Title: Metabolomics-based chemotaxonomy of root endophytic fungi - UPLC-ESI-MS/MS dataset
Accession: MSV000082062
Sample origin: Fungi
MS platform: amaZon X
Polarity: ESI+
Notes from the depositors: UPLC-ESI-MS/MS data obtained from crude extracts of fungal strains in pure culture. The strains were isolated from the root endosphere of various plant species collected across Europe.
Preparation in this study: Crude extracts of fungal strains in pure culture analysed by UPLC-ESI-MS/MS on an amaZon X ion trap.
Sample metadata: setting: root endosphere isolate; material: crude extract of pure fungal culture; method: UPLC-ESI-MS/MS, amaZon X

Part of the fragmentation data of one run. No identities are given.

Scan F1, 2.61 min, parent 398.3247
   peak_mz       Int.
---------------------
  191.9281         13
  244.1476         24
  270.9282         13
  271.2127         16
  308.0689         20
  310.0706        100
  310.2171         14
  312.1668         16
  331.0944         20
  335.0010         27
  337.2301         24
  338.2097         25
  340.1802         14
  351.9702         16
  361.2440         15
  362.1204         12
  363.2738         25
  364.3318         28
  365.0218         12
  374.4239         17
  377.3040         17
  378.1077         19
  379.1465         37
  380.0977         26
  381.2904         29
  382.2502         19
  389.1468         19
  393.7156         19

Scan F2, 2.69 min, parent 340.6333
   peak_mz       Int.
---------------------
  109.1146         53
  111.0288         51
  190.9475         30
  209.9594         44
  214.9936         43
  218.0529         39
  222.0219         27
  226.9504         30
  228.9280         31
  247.1575         51
  248.2021         41
  255.0929         29
  257.0625         58
  265.2108         30
  279.8009         55
  287.1804         35
  292.8376         37
  293.1395         41
  298.2720         28
  303.9517         31
  304.3352         32
  305.1157         35
  313.8704         42
  316.9030         49
  321.1837        100
  322.1483         50
  324.9674         66
  327.0348         33

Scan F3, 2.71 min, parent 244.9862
   peak_mz       Int.
---------------------
  117.0411         21
  120.0494         15
  131.1160         25
  131.9884          8
  134.9935         41
  136.8654          9
  147.0846          8
  149.0233         37
  151.0218         27
  158.9630         23
  161.2058         10
  163.1157         20
  167.0401         48
  175.1866         38
  184.2094         11
  185.1102         23
  187.1782         17
  197.9594         20
  198.9870         51
  200.0844         10
  201.2177         10
  201.8336         16
  203.1717         23
  207.0219         18
  209.1148         10
  214.9922         14
  217.0004        100
  227.1183         81

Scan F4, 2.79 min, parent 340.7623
   peak_mz       Int.
---------------------
  116.9907         47
  121.0176         41
  157.0520         34
  163.0840         31
  183.8656         34
  209.2094         63
  240.0839         40
  243.1467         30
  254.9814         81
  257.0836         34
  265.1766        100
  281.0342         69
  281.2055         80
  282.2097         41
  295.8325         32
  297.9594         33
  306.1160         34
  311.0071         31
  312.8101         36
  316.1754         37
  316.8344         45
  317.7832         38
  321.1372         37
  322.0839         49
  323.0681         77
  324.0540         50
  326.1941         41
  336.1156         59

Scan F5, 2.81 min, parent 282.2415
   peak_mz       Int.
---------------------
  121.1541         19
  128.0211         11
  135.0807         50
  139.0882         10
  143.1042         12
  149.0826         20
  163.1865         25
  165.0654         13
  170.1470         11
  180.0060         21
  199.1211         11
  206.7862         13
  211.0688         44
  217.1156         21
  221.1595         10
  222.1157         11
  224.1384         16
  227.1291         12
  234.8969         17
  237.9890         10
  244.0533         12
  245.0785         31
  247.2210         91
  252.7717         10
  263.1414         63
  263.8647         13
  265.1447        100
  265.2949         14

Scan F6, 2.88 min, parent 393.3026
   peak_mz       Int.
---------------------
  149.0053         11
  161.1469          9
  163.1157         10
  169.0204         14
  195.0790         11
  199.0777         14
  225.0842         17
  251.1449         18
  252.1174         18
  253.0652         10
  267.0654         20
  268.0911        100
  269.0381         12
  269.2717         15
  280.1022         18
  283.1261         13
  293.2037         19
  335.1541         22
  361.0531          9
  369.7952         10
  374.0529          8
  374.3556         11
  375.1422         61
  375.8362         12
  376.1484         30
  376.3508         21
  377.2128         31
  379.0841         11

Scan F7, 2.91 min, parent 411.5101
   peak_mz       Int.
---------------------
  215.1469         26
  251.0528         28
  267.0214         28
  269.1636         54
  273.3030         31
  283.0865         45
  300.9467         41
  313.9796         25
  315.7410         35
  317.0157         48
  322.0600         40
  336.1080         66
  337.1034         34
  356.0714         48
  358.0174         58
  360.2490         35
  376.0229         32
  384.8658         25
  385.4117         25
  386.8655         26
  387.1722         27
  388.3650         83
  389.0860         39
  391.3357         31
  393.0864        100
  393.3823         33
  393.9907         37
  409.8068         74

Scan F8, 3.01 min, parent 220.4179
   peak_mz       Int.
---------------------
  135.1154         22
  161.1114          5
  183.0263         31
  200.9022        100
  201.2463         19
  202.0178         48
  204.9277         19
  207.8987         27
  217.0528         55

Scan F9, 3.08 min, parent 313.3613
   peak_mz       Int.
---------------------
  103.1323          8
  109.1054          5
  114.0827          5
  133.0129          7
  135.1469          7
  143.0030          5
  145.0273         16
  167.1156         10
  177.0105         30
  177.9627         10
  188.0362        100
  189.0162          9
  229.1411          6
  236.0220          8
  237.0868          7
  240.9292          9
  251.1157          6
  258.1029          8
  265.7720          8
  267.1727         23
  284.9543         14
  285.9888          9
  293.9878         30
  294.9549         25
  295.2305          9
  296.2087         28
  297.0836         16
  299.8652          8

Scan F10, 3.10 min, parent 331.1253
   peak_mz       Int.
---------------------
  134.0217          9
  168.8766          7
  169.0779         18
  202.7715          4
  213.0845          5
  231.7720          9
  237.2047          8
  251.9906          6
  253.0943          5
  253.8970          7
  257.2498          7
  267.2095          7
  268.0529          5
  269.0219          6
  271.2432          6
  295.1208          7
  297.1158          6
  302.9794          6
  311.2115         14
  311.7031         11
  311.9706          4
  313.2957        100
  314.0859         27
  314.3272         10
  318.0526          4
  326.0219          9
  329.0834          6

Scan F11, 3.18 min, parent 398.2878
   peak_mz       Int.
---------------------
  127.0189         32
  147.0236         67
  177.0532         30
  198.1076         24
  225.2197         28
  239.9538         36
  253.9590         28
  266.7610         25
  267.9977         25
  295.0543         37
  298.1782         34
  299.0755         30
  310.1102         66
  329.0530         36
  336.2095         29
  337.0708         32
  338.0511         32
  338.3267         30
  339.0417         38
  346.0219         45
  352.0532         25
  363.2910         77
  374.8028         30
  375.7406         37
  377.2988         27
  379.0568        100
  381.1799         53
  382.1140         44

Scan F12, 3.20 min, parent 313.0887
   peak_mz       Int.
---------------------
  133.1417         80
  145.1125         50
  157.0844         29
  173.1189         29
  187.9677         40
  197.0594         37
  208.9907         35
  214.0847         35
  215.1471         29
  223.1155         34
  228.1670         98
  233.0218         81
  251.9282         29
  253.0983         70
  255.2093         36
  266.9611         57
  267.1684         48
  270.0852         66
  271.1273         48
  278.0220         71
  279.0643         89
  285.9945         40
  292.7976         55
  293.0089         70
  293.9355         65
  295.2323         77
  296.0600        100
  297.8371         46

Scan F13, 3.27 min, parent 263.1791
   peak_mz       Int.
---------------------
  119.0833         13
  133.0502         51
  135.1466         32
  149.0785         32
  162.9356         29
  163.1052         25
  165.0844         35
  174.8627         28
  181.0219         19
  185.0695         56
  187.0844         18
  189.1179         49
  199.0220         35
  202.0957         54
  205.1188         52
  206.9904         27
  225.0845         25
  226.8680         39
  227.1486         30
  232.9223         25
  234.1405         27
  235.0015         33
  243.0417         51
  244.0392         55
  244.8351         26
  245.0947        100
  245.2957         25
  246.1469         55

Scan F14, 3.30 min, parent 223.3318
   peak_mz       Int.
---------------------
  110.0544          8
  111.0207          6
  121.1155         24
  123.1158         17
  124.0480          6
  136.9810         84
  145.0601         14
  146.0220         11
  147.1284         13
  151.1046         23
  152.1450          6
  161.1146         12
  163.1321         64
  164.0802         16
  164.9275          9
  173.0981         51
  177.0848         20
  179.0848         25
  179.9283          9
  181.0088         27
  191.0835        100
  192.0221          8
  195.0393         34
  203.0549         18
  205.0305         51
  205.1251          8
  206.9671         47

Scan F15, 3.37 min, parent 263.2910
   peak_mz       Int.
---------------------
  112.8660         12
  133.1564         13
  136.0530         11
  139.0270         22
  157.0529         12
  161.0219         26
  163.1154          7
  164.9322         21
  175.1778          8
  176.1152          6
  179.1469          9
  180.0258          9
  181.1781          7
  185.9907         10
  203.0288         12
  214.8968         10
  217.0841         18
  227.1109         33
  228.0022         15
  229.1637         34
  234.1465         12
  234.9280         21
  235.2041         12
  243.9333         15
  245.0587        100
  245.2721         17
  246.0850         30
  246.9902         11

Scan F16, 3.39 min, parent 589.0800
   peak_mz       Int.
---------------------
  234.0536         20
  334.1774         34
  389.9944         21
  469.0278         28
  469.2481         35
  471.9237         32
  472.9527         31
  474.0128         67
  475.0416         25
  480.9946         29
  483.7408         20
  486.0406         52
  488.0510         26
  496.9964         21
  497.9887         52
  498.9707        100
  500.0493         20
  504.9288         20
  512.9886         29
  522.9285         20
  523.9329         24
  542.0690         21
  551.8173         24
  559.3535         21
  561.3079         20
  568.1752         20
  570.0000         30
  571.9341         22

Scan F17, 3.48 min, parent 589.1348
   peak_mz       Int.
---------------------
  216.8971         35
  255.9599         42
  328.9886         35
  389.9280         45
  413.1403         50
  452.9594         50
  455.9402         36
  486.9601         34
  489.8969         48
  500.9122         40
  513.0538         49
  522.0684         54
  525.9609         34
  528.2163         36
  530.3348         34
  542.0906         46
  543.0581         43
  546.9283         36
  553.1783         73
  556.9308         38
  559.1924         36
  566.2498         41
  567.3267         48
  570.0273         65
  571.1260         56
  571.7338         63
  572.1973        100
  573.1339         54

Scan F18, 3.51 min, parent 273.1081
   peak_mz       Int.
---------------------
  130.0841          6
  135.0527          4
  143.0845          9
  154.9920          4
  175.1550         12
  187.1512          5
  195.0267         23
  209.0087         12
  225.0527          5
  232.1158          5
  235.0217          7
  237.0474         17
  243.0066          6
  245.1505          7
  254.0303          6
  255.0076        100
  257.0529          4

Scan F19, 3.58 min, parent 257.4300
   peak_mz       Int.
---------------------
  103.1151          6
  173.1156         16
  177.1158         13
  192.0529         20
  194.1765          4
  198.0850          6
  200.1469          8
  208.7720         10
  211.9279          7
  214.0607          6
  214.2157          6
  218.9282          7
  224.0530          5
  227.8384         19
  238.0236         15
  239.0040        100
  239.9865         28
  240.9915         11
  255.7405         11

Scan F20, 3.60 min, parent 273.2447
   peak_mz       Int.
---------------------
  119.0209          6
  139.9905         12
  142.9883          7
  144.0580         62
  155.9594          7
  161.1149         14
  175.9906         24
  177.0603         20
  182.0219         10
  187.0206          6
  190.0525         17
  193.0510         49
  197.0224         23
  200.0839         10
  217.0844         16
  219.8655         11
  227.0960         11
  228.1255         73
  229.1777         21
  235.1469         18
  249.0511          7
  253.1473         55
  254.0263         56
  254.7720          8
  255.0553         51
  255.9900        100
  256.2240         32
  271.0843         35

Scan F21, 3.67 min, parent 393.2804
   peak_mz       Int.
---------------------
  216.0305         33
  217.0363          5
  300.0703        100
  301.0823         13
  333.1126          6
  343.0831          9
  361.0786         23
  375.0637         46
  376.0686          8

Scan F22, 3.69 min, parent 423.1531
   peak_mz       Int.
---------------------
  232.8969         37
  277.1155         31
  282.0841         40
  294.9425         28
  305.7718         29
  312.1259         46
  317.0531         32
  337.4092         48
  362.8515         46
  375.9975         44
  379.0131         64
  382.2195         38
  386.1026         46
  387.0658         36
  388.1144         34
  390.1782         28
  392.0574         54
  397.1089         30
  399.3034         35
  400.3903         27
  401.0119         51
  403.1245         38
  404.2208         99
  405.1106         88
  406.0845        100
  407.2484         29
  408.4016         33
  409.8367         33

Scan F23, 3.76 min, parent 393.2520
   peak_mz       Int.
---------------------
  216.0438         37
  268.1158         20
  269.1256          5
  300.0613        100
  301.0708         11
  333.0635          6
  343.0591          9
  361.0775         15
  362.1556          9
  374.0590         15
  375.0601         35

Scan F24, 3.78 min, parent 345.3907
   peak_mz       Int.
---------------------
  169.0766         14
  313.0764        100
  314.0549         21
  327.1215          9
  328.1324          4

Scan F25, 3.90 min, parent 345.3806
   peak_mz       Int.
---------------------
  117.0845          7
  140.9594         12
  168.9790          6
  196.9908          6
  201.0516          7
  204.8344          7
  210.0530          8
  214.0843          8
  217.1075         14
  218.9595          6
  260.0844          6
  275.0217          8
  300.0068          7
  310.0512          5
  313.1057        100
  316.2106         11
  316.9592          5
  321.3501          8
  322.9170         14
  325.7426          5
  326.0171         10
  326.7769          5
  327.2664         25
  328.1299         34
  331.0285         10
  336.0844         13
  341.8106         16
  343.7095          7

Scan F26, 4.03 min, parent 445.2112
   peak_mz       Int.
---------------------
  133.0593          8
  151.1739          5
  177.1261          4
  189.0915          7
  206.1931          5
  222.1638         24
  253.0047          6
  276.1954         22
  288.2302         20
  289.1622          6
  304.1836         15
  370.2528          5
  385.9939          6
  390.3323          5
  398.2837         12
  399.2054          6
  400.2573          5
  401.2197          6
  408.2560          9
  410.3336          5
  415.2906          5
  416.2983          9
  425.1683          6
  426.2687        100
  427.0115          8
  427.2814         32
  428.1862         12
  429.2674          7

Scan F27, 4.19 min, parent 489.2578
   peak_mz       Int.
---------------------
  145.0147         27
  177.0654         45
  189.1144         40
  195.1216         24
  215.0770         64
  219.0762         26
  221.1570         29
  239.0503        100
  249.0232         28
  251.0847         39
  262.9882         42
  283.1005         48
  295.0542         60
  327.3105         29
  339.1816         40
  401.1618         92
  427.0897         22
  428.0641         31
  436.1232         26
  445.2661         55
  452.1084         26
  453.1172         44
  469.1455         41
  470.1282         72
  470.9853         66
  471.2664         60
  471.9894         34
  473.0946         61

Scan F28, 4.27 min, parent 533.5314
   peak_mz       Int.
---------------------
  146.0529         10
  171.0818         10
  177.0499         56
  189.0073         38
  215.0779         35
  221.0051         13
  233.1782         10
  239.0927         37
  250.9795         14
  259.1022         20
  283.1504         22
  295.1061         25
  296.1112         14
  309.1370         13
  339.0699         22
  357.1666         13
  383.2617         11
  401.1989         15
  427.1978         19
  445.2094         33
  471.9283         12
  489.2462        100
  490.3241         13
  491.9907         12
  511.8667          9
  515.1528         34
  516.2401         10
  517.1104         12

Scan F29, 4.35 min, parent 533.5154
   peak_mz       Int.
---------------------
  171.0764         26
  177.0651         94
  207.0388         19
  215.1050         36
  221.0037         19
  239.0629         18
  251.0713         20
  278.1180         17
  283.1028         45
  300.2095         31
  309.1385         17
  327.1579         19
  339.2167         28
  383.0983         35
  408.0542         21
  424.8693         18
  427.2037         39
  445.1887         55
  470.9521         18
  489.2471        100
  491.1732         17
  502.2419         22
  504.1343         19
  514.0273         40
  515.1738         85
  516.0502         38
  517.1407         50
  519.4290         17

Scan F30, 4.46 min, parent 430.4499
   peak_mz       Int.
---------------------
  126.1505         23
  140.9841         19
  143.0685         21
  147.1033         21
  165.0667         22
  168.0215         22
  169.0507         28
  169.9936         21
  176.1468         28
  178.0726         21
  183.1367         20
  193.0979         21
  194.9618         17
  199.1469         23
  207.1279         28
  208.9667         16
  213.0757         19
  216.1389         17
  245.0529         19
  249.0928         20
  305.2407         25
  370.1659         25
  385.2736         18
  386.0903         19
  393.1781         18
  411.0844         20
  412.2592        100
  413.2997         34

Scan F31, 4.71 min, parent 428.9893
   peak_mz       Int.
---------------------
  126.0604          9
  129.0572          7
  150.1966         13
  162.1631          9
  165.0331          7
  166.0891          9
  178.1252         10
  183.1318          8
  206.9852          7
  209.0978         12
  260.9377         16
  275.9534         10
  283.0376          8
  283.9743          8
  315.0578          9
  324.1752          9
  336.1674          8
  352.3972         10
  368.2133         15
  383.2369          7
  396.1194         11
  398.3539         27
  405.3670          7
  409.1337         13
  410.2816         41
  411.1187         15
  412.2773        100
  413.3036          9

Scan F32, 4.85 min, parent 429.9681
   peak_mz       Int.
---------------------
  223.2325         12
  267.1646         14
  274.0469         12
  301.0459          9
  301.9646          9
  310.0431         16
  351.1099         10
  353.1172          9
  370.0545         11
  377.1067          9
  384.1703         12
  386.1320         19
  387.1444         13
  393.0874         16
  394.3205         13
  395.1193         14
  398.2189         18
  399.2043         15
  400.7224         11
  401.3545         11
  408.9474         11
  410.1526         64
  411.1208         29
  412.1877         36
  412.4715         14
  413.2308         32
  414.2792         16
  428.3023        100

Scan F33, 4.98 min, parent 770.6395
   peak_mz       Int.
---------------------
  527.1080          4
  529.1841          5
  670.1367          9
  671.0871         10
  733.0927          6
  734.1793          8
  734.9438          5
  750.9086          5
  751.2163          4
  753.3306        100
  754.3413         13

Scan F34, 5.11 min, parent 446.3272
   peak_mz       Int.
---------------------
  169.0807          5
  408.2427         35
  409.2136         12
  410.2943          7
  416.3752          4
  426.2914         40
  427.2314         20
  428.2817        100
  429.2508         19

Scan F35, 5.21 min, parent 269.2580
   peak_mz       Int.
---------------------
  111.0966          8
  139.0746          6
  141.0474         40
  163.0768          5
  165.0774         18
  173.0367          6
  174.0767          4
  175.0906         12
  179.1004          9
  181.0663          9
  195.0345          5
  205.0983         10
  207.1009         63
  208.0292          6
  209.0518         61
  219.0595         21
  225.0816         37
  233.0672         35
  234.0876          5
  251.0869        100
  252.0732         12

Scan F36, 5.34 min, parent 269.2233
   peak_mz       Int.
---------------------
  111.1053         11
  139.0522         40
  141.0412         41
  147.0151          4
  163.0757          5
  165.0990         17
  171.1548          7
  173.0435          7
  175.0557         10
  177.0760          8
  181.0980          8
  185.0901          6
  189.1191          4
  192.9772          4
  195.1496          6
  203.0420          5
  205.0995         20
  207.0349         67
  209.1114         51
  219.0824         20
  221.0793         13
  222.0135          4
  225.0662         41
  233.0594         33
  237.0462         11
  249.1098         30
  250.0602          5
  251.0525        100

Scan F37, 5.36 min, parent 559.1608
   peak_mz       Int.
---------------------
  291.0825         37
  292.0844          7
  335.1385         12
  378.2322          8
  396.2844        100
  397.3011         25
  415.1587          5
  455.2163          4
  493.1124          5
  497.1777          8
  498.1073          5
  499.1559          5
  501.1382          5
  503.1422         11
  517.2811          4
  518.1140          5
  523.2069          8
  524.0928          6
  525.2454          6
  539.2797         13
  540.1016         18
  540.4358          4
  540.8123          5
  541.1130         17
  542.1222         12
  543.2544         15

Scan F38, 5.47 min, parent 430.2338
   peak_mz       Int.
---------------------
  150.1568          8
  157.1363          4
  178.1345          5
  197.0462          5
  251.1371          4
  276.2033         50
  277.1816         17
  297.1569          5
  385.1038          4
  386.1502          5
  387.3258          4
  393.1803          5
  395.2119          6
  398.3154          9
  400.2913         16
  401.2831          7
  410.2661         39
  410.8472          5
  411.1983         25
  412.2662        100
  413.2562         37
  428.3268         20

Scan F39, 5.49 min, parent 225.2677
   peak_mz       Int.
---------------------
  103.1147          5
  107.0748         10
  110.9904          8
  121.0854         11
  137.1374         12
  175.0338          9
  177.0728          5
  179.0278         12
  181.0539          5
  207.0957        100

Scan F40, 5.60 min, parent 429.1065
   peak_mz       Int.
---------------------
  147.1743          6
  150.0859          6
  159.1853          6
  169.1910          5
  178.0910          7
  209.1009          5
  211.0468          7
  223.1804          4
  333.0636          6
  359.1155          5
  369.1431          5
  378.2826          6
  392.2414          6
  394.2453          8
  396.2233         16
  409.1227         17
  410.2479        100
  411.2463         25
  412.2951         21
  413.3072         30

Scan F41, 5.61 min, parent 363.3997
   peak_mz       Int.
---------------------
  129.0161         24
  131.0917         18
  143.1452         17
  147.0523         19
  159.0659         17
  161.0380         20
  162.9633         16
  171.0634         28
  173.0712         26
  175.0339         53
  185.0765         16
  187.0279         77
  189.0230         41
  198.9874         17
  200.9986         51
  211.0163         19
  213.1376         22
  215.0909         41
  217.0880         59
  229.0562         32
  247.0758         25
  255.0905         25
  257.0810         28
  262.9868         26
  263.8455         16
  281.1345         35
  345.0919        100
  346.1479         17

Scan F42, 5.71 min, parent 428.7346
   peak_mz       Int.
---------------------
  124.1156          5
  131.1352         10
  134.9906          5
  166.0221          6
  173.0067          7
  178.1100         12
  207.1300          8
  209.9930          7
  211.1138          5
  225.0691         10
  239.1672          6
  267.1240          7
  277.2718          5
  350.3659          6
  363.2718          5
  375.3035          6
  391.2094          5
  391.9952          6
  392.2377         29
  392.4081         21
  393.1932         14
  395.3544          7
  398.1153          5
  409.2092         13
  410.2616        100
  411.2455         39
  412.2137         10
  413.2646         46

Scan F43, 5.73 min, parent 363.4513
   peak_mz       Int.
---------------------
  157.0534         18
  161.0350         26
  173.1076         23
  175.0752         38
  185.0780         16
  187.0991         33
  189.1218         13
  197.0005         15
  199.0851         20
  201.0406         13
  210.8525         15
  215.0663         13
  217.1442         16
  227.1489         22
  229.1177         14
  239.0576         14
  271.1507         15
  281.0219         14
  289.1580         13
  293.0539         29
  305.1145         16
  317.1617        100
  319.1886         17
  327.2760         20
  335.2191         36
  344.0112         23
  344.2061         22
  345.1802         69

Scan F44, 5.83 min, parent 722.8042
   peak_mz       Int.
---------------------
  380.4028          5
  396.3399          5
  398.3003         45
  399.3277         17
  414.2896         17
  415.3584          5
  416.2968          6
  560.3370        100
  561.3129         38
  562.3323          5
  576.3851         37
  577.3143         17
  578.3123         15
  702.2681          5
  704.3458         70
  705.3452         32
  706.3384         10
  720.3112          8

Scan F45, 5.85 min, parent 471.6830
   peak_mz       Int.
---------------------
  213.0857          7
  279.0843         11
  281.1033          6
  289.1085          7
  291.2250          6
  297.0904          7
  309.1356          7
  323.1459          6
  325.1768          7
  341.2062          8
  343.1346          6
  349.1993          7
  367.1005          9
  389.1728          7
  401.1935         13
  407.2589          7
  417.1831          8
  419.2191         16
  425.2143          8
  426.1633          6
  434.1384          7
  435.2375         39
  436.1849         14
  437.1897         26
  452.1870         19
  453.2161        100
  454.1978         29
  455.2013         43

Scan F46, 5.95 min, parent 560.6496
   peak_mz       Int.
---------------------
  380.2541         11
  398.3050        100
  399.2911         25

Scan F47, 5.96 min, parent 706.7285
   peak_mz       Int.
---------------------
  398.3123         45
  399.3044          9
  560.3230        100
  561.3389         32
  704.3760          4

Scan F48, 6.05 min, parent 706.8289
   peak_mz       Int.
---------------------
  380.3080          8
  398.3084         51
  399.2869         22
  560.3281        100
  561.3072         36

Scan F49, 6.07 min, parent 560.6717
   peak_mz       Int.
---------------------
  366.2148          6
  380.3304         14
  381.1870          4
  384.9643          5
  398.3204        100
  399.3021         29
  545.3275          4

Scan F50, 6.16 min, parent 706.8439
   peak_mz       Int.
---------------------
  380.2877          6
  398.3252         45
  399.3170         10
  560.3135        100
  561.3050         39
  562.2651          5

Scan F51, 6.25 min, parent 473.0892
   peak_mz       Int.
---------------------
  263.0484          7
  265.1379          5
  279.0865          7
  281.1302         11
  297.0895          5
  299.1473          6
  321.1435          6
  325.1200          5
  329.1614          5
  349.2332          6
  355.1133          6
  367.1339          6
  385.1538         11
  397.1837          6
  401.1375          6
  407.2721          7
  417.2350          9
  419.2430         19
  425.2151          6
  427.1772          6
  435.2018         31
  436.2303         10
  437.2245         34
  438.1614          7
  453.2229         65
  454.2067         23
  455.2310        100
  456.2123         32
